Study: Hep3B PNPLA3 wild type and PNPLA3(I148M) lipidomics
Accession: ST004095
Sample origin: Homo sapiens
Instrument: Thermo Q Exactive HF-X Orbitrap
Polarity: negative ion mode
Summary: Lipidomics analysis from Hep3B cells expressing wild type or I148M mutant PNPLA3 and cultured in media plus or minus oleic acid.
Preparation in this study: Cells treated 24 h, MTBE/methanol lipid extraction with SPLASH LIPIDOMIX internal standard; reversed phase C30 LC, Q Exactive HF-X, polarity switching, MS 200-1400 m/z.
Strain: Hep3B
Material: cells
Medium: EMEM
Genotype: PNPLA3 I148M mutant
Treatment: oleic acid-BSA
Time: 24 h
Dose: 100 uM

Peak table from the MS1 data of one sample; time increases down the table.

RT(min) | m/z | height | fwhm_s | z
11.32 | 868.4662 | 2.6e5 | 4 | -
11.32 | 814.6016 | 2.4e5 | 16 | -
11.32 | 803.9798 | 1.8e5 | 7 | -
11.33 | 732.6950 | 3.1e5 | 6 | -
11.33 | 795.9779 | 3.1e5 | 17 | -
11.33 | 744.3912 | 3.1e5 | 5 | -
11.33 | 1518.0713 | 2.2e5 | 6 | 1
11.33 | 200.6452 | 1.8e5 | 17 | -
11.33 | 810.2473 | 1.5e5 | 9 | -
11.33 | 200.8911 | 1.1e5 | 12 | -
11.36 | 782.4958 | 3.1e5 | 7 | 1
11.36 | 1454.0233 | 2.0e5 | 8 | 1
11.37 | 1526.0414 | 3.3e5 | 7 | 1
11.37 | 325.1843 | 1.7e5 | 22 | -
11.39 | 1617.0968 | 3.8e5 | 4 | -
11.39 | 899.5653 | 3.7e5 | 7 | -
11.39 | 1625.0647 | 2.4e5 | 5 | -
11.39 | 762.6012 | 2.4e5 | 5 | -
11.40 | 894.2940 | 3.3e5 | 4 | -
11.40 | 302.8301 | 3.0e5 | 14 | -
11.40 | 1572.0989 | 2.7e5 | 6 | -
11.42 | 765.1327 | 3.3e5 | 10 | -
11.42 | 221.3936 | 3.1e5 | 6 | -
11.42 | 221.6385 | 2.9e5 | 5 | -
11.42 | 232.9314 | 2.6e5 | 7 | -
11.42 | 1669.1256 | 2.4e5 | 6 | 1
11.42 | 1015.5087 | 2.3e5 | 3 | -
11.43 | 894.4824 | 3.8e5 | 10 | 1
11.43 | 1481.0398 | 3.5e5 | 13 | -
11.45 | 759.3933 | 3.7e5 | 10 | -
11.45 | 771.7366 | 3.6e5 | 11 | -
11.45 | 311.1688 | 3.5e5 | 13 | -
11.45 | 1673.0690 | 2.7e5 | 4 | -
11.46 | 731.6231 | 2.4e5 | 15 | -
11.47 | 1505.0734 | 3.1e5 | 4 | -
11.47 | 1556.0685 | 2.2e5 | 5 | 1
11.47 | 816.5100 | 1.9e5 | 8 | -
11.49 | 848.5448 | 3.7e5 | 17 | -
11.49 | 226.9782 | 1.5e5 | 5 | -
11.50 | 1472.0690 | 2.4e5 | 8 | 1
